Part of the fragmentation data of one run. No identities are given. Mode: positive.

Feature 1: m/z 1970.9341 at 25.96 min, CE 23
964.0115,1.000 | 1103.7046,0.857 | 380.1173,0.816
1450.8627,0.805 | 520.7517,0.798 | 1328.9645,0.795
743.9157,0.772 | 290.2800,0.758 | 789.9487,0.738
167.5510,0.701 | 300.0697,0.701 | 313.4112,0.631

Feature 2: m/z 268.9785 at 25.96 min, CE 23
137.8987,1.000 | 198.9927,0.960 | 55.0747,0.843

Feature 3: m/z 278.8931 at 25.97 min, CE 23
57.8522,1.000 | 102.7998,0.918 | 67.2652,0.912
53.1657,0.857 | 122.5735,0.846 | 128.1606,0.841
115.1719,0.822 | 178.3122,0.822 | 125.7883,0.797
125.2731,0.748 | 55.1730,0.741

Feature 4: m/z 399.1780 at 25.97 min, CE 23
399.1778,1.000 | 89.8694,0.042 | 265.9071,0.031
259.8186,0.026 | 112.0762,0.026 | 236.0675,0.023

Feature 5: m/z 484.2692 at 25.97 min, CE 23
484.2753,1.000 | 405.1594,0.431 | 95.9343,0.426
73.2521,0.419 | 53.6508,0.414 | 107.6213,0.406
166.5723,0.386

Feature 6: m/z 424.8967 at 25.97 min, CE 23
206.1201,1.000 | 355.3502,0.931 | 243.2061,0.912
254.7843,0.902 | 422.9643,0.891

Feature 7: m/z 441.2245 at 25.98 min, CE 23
441.2245,1.000 | 177.0792,0.049 | 68.8845,0.045
55.0263,0.043 | 152.8555,0.042 | 66.0452,0.041
175.9112,0.040 | 122.0950,0.040

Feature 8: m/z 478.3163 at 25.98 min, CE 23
322.7693,1.000 | 80.8693,0.937 | 396.0297,0.808
416.8638,0.792 | 94.8842,0.778 | 93.8780,0.778
104.1242,0.768

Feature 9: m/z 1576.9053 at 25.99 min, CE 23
852.2802,1.000 | 366.8890,0.983 | 1461.6532,0.921
793.6259,0.888 | 181.3954,0.850 | 174.9208,0.790
150.0380,0.748

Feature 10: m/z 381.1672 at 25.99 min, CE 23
381.1671,1.000 | 236.7705,0.071 | 97.8657,0.071
347.7482,0.070 | 57.0700,0.069

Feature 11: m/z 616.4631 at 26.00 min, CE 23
81.9888,1.000 | 165.9160,0.957 | 506.6918,0.917
578.4777,0.881 | 512.0686,0.869 | 104.9527,0.860

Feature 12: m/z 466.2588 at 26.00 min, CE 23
174.9768,1.000 | 241.3026,0.942 | 113.1148,0.913
110.9058,0.812

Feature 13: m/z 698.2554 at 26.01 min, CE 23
239.0955,1.000 | 295.1037,0.837 | 369.1195,0.557
410.3546,0.454 | 221.0839,0.450 | 454.4129,0.417
221.2260,0.406 | 325.8611,0.396 | 400.1917,0.369

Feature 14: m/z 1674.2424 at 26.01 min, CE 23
842.0378,1.000 | 381.2127,0.908 | 678.5833,0.875
263.9077,0.812

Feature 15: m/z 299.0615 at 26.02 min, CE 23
299.0613,1.000 | 241.2508,0.745 | 225.1273,0.700
120.8513,0.695 | 63.0123,0.675 | 110.0468,0.654
97.0875,0.612 | 181.7876,0.571

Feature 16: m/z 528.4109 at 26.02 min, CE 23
229.2743,1.000 | 431.3402,0.901 | 177.0227,0.887
132.0690,0.855 | 81.1004,0.758 | 520.9671,0.723
516.5511,0.700 | 60.9081,0.682

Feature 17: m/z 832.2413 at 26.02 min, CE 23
355.0698,1.000 | 299.0626,0.332 | 415.0368,0.143
281.0518,0.134 | 239.0948,0.128 | 429.0881,0.106
503.1091,0.081 | 174.7925,0.080 | 474.8596,0.073
107.9670,0.072 | 817.6348,0.069 | 726.2601,0.069
745.4727,0.067 | 154.1135,0.066 | 549.4399,0.064
602.4259,0.062 | 191.9426,0.062 | 184.1844,0.061
656.6112,0.061 | 775.6712,0.059 | 195.0078,0.057
142.0005,0.057

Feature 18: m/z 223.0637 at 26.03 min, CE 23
223.0633,1.000 | 216.8762,0.126 | 91.9865,0.116
154.9205,0.115

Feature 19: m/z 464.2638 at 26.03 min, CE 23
381.3555,1.000 | 268.7916,0.995 | 104.0392,0.781
241.0605,0.778

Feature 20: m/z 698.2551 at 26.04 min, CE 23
578.2048,1.000 | 241.0987,0.813 | 208.8503,0.774
312.2190,0.759 | 216.2735,0.758 | 271.8210,0.755
161.9272,0.746 | 346.9234,0.739 | 310.0963,0.673
175.1057,0.650

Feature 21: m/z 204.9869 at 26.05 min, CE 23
204.9868,1.000 | 88.9782,0.129 | 176.9926,0.107
53.9883,0.086

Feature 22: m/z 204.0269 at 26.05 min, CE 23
204.0268,1.000 | 194.0619,0.141 | 113.4886,0.130
78.4614,0.121 | 149.3336,0.120 | 84.7109,0.119
121.7143,0.119 | 96.5198,0.114 | 158.2174,0.114
69.3120,0.109

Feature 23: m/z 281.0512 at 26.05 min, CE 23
281.0513,1.000 | 132.0918,0.547 | 71.9496,0.535
53.9103,0.527 | 115.0398,0.501 | 106.9905,0.497

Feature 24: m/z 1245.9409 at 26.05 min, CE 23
321.8298,1.000 | 1105.1208,0.956 | 831.7781,0.935
1151.8300,0.898 | 167.1888,0.867 | 1215.3932,0.846
1187.5397,0.837 | 203.7894,0.739

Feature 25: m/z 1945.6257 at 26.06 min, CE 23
1225.9193,1.000 | 1512.2059,0.928 | 1914.4705,0.905

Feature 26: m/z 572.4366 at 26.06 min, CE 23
243.2498,1.000 | 132.9896,0.899 | 267.8866,0.891
269.1361,0.869 | 78.9086,0.868 | 372.4315,0.861
237.7618,0.853 | 239.8087,0.823

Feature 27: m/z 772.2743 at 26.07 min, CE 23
299.7923,1.000 | 750.3469,0.942 | 625.1203,0.931
670.5990,0.875 | 80.9482,0.822 | 93.8999,0.813
150.8267,0.776 | 93.9342,0.770 | 141.9001,0.761

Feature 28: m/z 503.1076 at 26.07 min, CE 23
299.0622,1.000 | 415.0368,0.777 | 281.0515,0.296
149.0453,0.292 | 129.9252,0.289 | 167.0556,0.284
77.9417,0.276 | 259.7466,0.261 | 57.9110,0.253

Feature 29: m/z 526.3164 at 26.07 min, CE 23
56.0092,1.000 | 69.0612,0.990 | 66.9231,0.977
79.8985,0.896 | 137.9157,0.862 | 143.0405,0.771
135.1658,0.742

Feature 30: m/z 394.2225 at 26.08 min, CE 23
88.9779,1.000 | 112.0442,0.895 | 125.1101,0.864
83.9878,0.822 | 83.8649,0.817 | 390.7769,0.794
308.9521,0.783 | 308.9751,0.764

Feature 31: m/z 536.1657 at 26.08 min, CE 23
299.0619,1.000 | 281.0507,0.340 | 258.1625,0.253
228.2509,0.245 | 352.7695,0.236 | 429.3327,0.235
300.0599,0.233 | 71.9194,0.232

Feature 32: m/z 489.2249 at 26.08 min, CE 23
489.2244,1.000 | 400.9858,0.085 | 347.3505,0.084
81.9247,0.082 | 192.9619,0.078 | 76.9506,0.076
103.9382,0.075 | 75.9877,0.072 | 231.8523,0.071
243.1085,0.070

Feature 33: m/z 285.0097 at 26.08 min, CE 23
202.2079,1.000 | 205.1068,0.988

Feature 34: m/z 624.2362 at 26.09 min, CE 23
369.1228,1.000 | 357.9756,0.917 | 181.0664,0.913
381.9020,0.864 | 295.1035,0.861 | 244.8271,0.812
314.9319,0.796 | 195.8491,0.787 | 195.1811,0.748

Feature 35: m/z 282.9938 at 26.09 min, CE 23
60.0618,1.000 | 56.9855,0.991 | 63.9497,0.981
116.0309,0.960 | 246.9681,0.958

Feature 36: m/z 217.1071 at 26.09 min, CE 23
217.1066,1.000 | 155.0706,0.568 | 70.9975,0.305
72.0938,0.253

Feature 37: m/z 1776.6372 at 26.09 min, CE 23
190.0570,1.000 | 257.4271,0.942 | 1312.2401,0.923
1370.2667,0.874 | 244.8616,0.871 | 1367.5531,0.863
271.7857,0.839 | 174.8832,0.830 | 205.3447,0.830
484.5452,0.830 | 709.9511,0.828 | 729.3018,0.810
339.2269,0.807

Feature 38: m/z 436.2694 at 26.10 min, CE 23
56.0048,1.000 | 90.2155,0.979 | 116.7491,0.969
65.4998,0.968 | 55.5219,0.964 | 143.4984,0.963
57.5700,0.947 | 61.4142,0.946 | 50.5698,0.935

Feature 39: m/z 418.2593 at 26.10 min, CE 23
180.1374,1.000 | 227.0523,0.944 | 141.1171,0.901
52.0288,0.818 | 330.3145,0.750

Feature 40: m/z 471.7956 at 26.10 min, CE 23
65.0827,1.000 | 171.9742,0.931 | 222.7772,0.815
240.0433,0.814

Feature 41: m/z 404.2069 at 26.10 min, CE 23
54.9531,1.000 | 199.7772,0.824 | 60.0580,0.793
276.9527,0.757

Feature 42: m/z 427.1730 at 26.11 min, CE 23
427.1727,1.000 | 172.1643,0.174 | 131.0153,0.163
136.9626,0.148 | 376.1821,0.142 | 81.9894,0.140
61.0544,0.138 | 58.9486,0.125

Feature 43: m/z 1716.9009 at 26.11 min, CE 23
655.9247,1.000 | 1011.5158,0.822 | 269.5403,0.772
413.7724,0.740 | 726.5198,0.739 | 312.2648,0.729
178.9764,0.725 | 195.3728,0.651

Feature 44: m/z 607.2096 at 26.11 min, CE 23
68.0724,1.000 | 452.7495,0.958 | 178.8913,0.952
344.6931,0.915 | 69.0778,0.908 | 118.0682,0.905
314.3151,0.898 | 356.8508,0.880

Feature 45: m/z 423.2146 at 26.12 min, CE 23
423.2137,1.000 | 187.6651,0.109 | 51.6967,0.107
163.1018,0.094 | 84.2711,0.093 | 211.6869,0.088
364.4575,0.078

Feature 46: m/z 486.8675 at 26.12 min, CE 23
57.0935,1.000 | 72.8369,0.949 | 51.8504,0.895
258.9492,0.887 | 105.2862,0.872 | 116.0576,0.872
105.8326,0.863

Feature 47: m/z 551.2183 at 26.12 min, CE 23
241.2609,1.000 | 546.9277,0.981 | 497.2054,0.817
92.0083,0.769

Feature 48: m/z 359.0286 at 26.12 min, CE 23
57.9651,1.000 | 148.1904,0.934 | 170.8724,0.892
330.3455,0.860 | 114.8914,0.839 | 156.8035,0.826
325.2517,0.797 | 140.9259,0.796 | 318.0899,0.772

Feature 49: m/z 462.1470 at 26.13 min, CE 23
52.0520,1.000 | 242.5308,0.989 | 127.4180,0.953
100.3158,0.931 | 119.4589,0.905 | 74.5993,0.896
143.7861,0.876 | 150.5843,0.858 | 52.7905,0.836
125.7973,0.794 | 176.3307,0.773

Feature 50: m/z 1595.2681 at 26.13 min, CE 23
428.0087,1.000 | 1030.5408,0.996 | 439.6477,0.971
734.1226,0.947 | 379.4881,0.939 | 496.7043,0.935
485.5896,0.891 | 866.0003,0.846 | 350.4465,0.839
917.2838,0.837 | 165.5268,0.784

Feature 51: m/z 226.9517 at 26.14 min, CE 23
90.9769,1.000 | 107.0357,0.954 | 184.0148,0.928
50.9661,0.924 | 50.9869,0.766 | 104.0769,0.727

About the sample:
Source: Homo sapiens
Instrument: Thermo Orbitrap Exploris 240
Sample: time: 72 hours post infection; material: cultured fibroblast cells; strain: HFF-hTERT fibroblasts; treatment: mock infection; sample source: Primary human fibroblast cells (HFF); chromatography: Reversed phase; Phenomenex Kinetex C18 (100 x 2.1mm,2.6um)
Title: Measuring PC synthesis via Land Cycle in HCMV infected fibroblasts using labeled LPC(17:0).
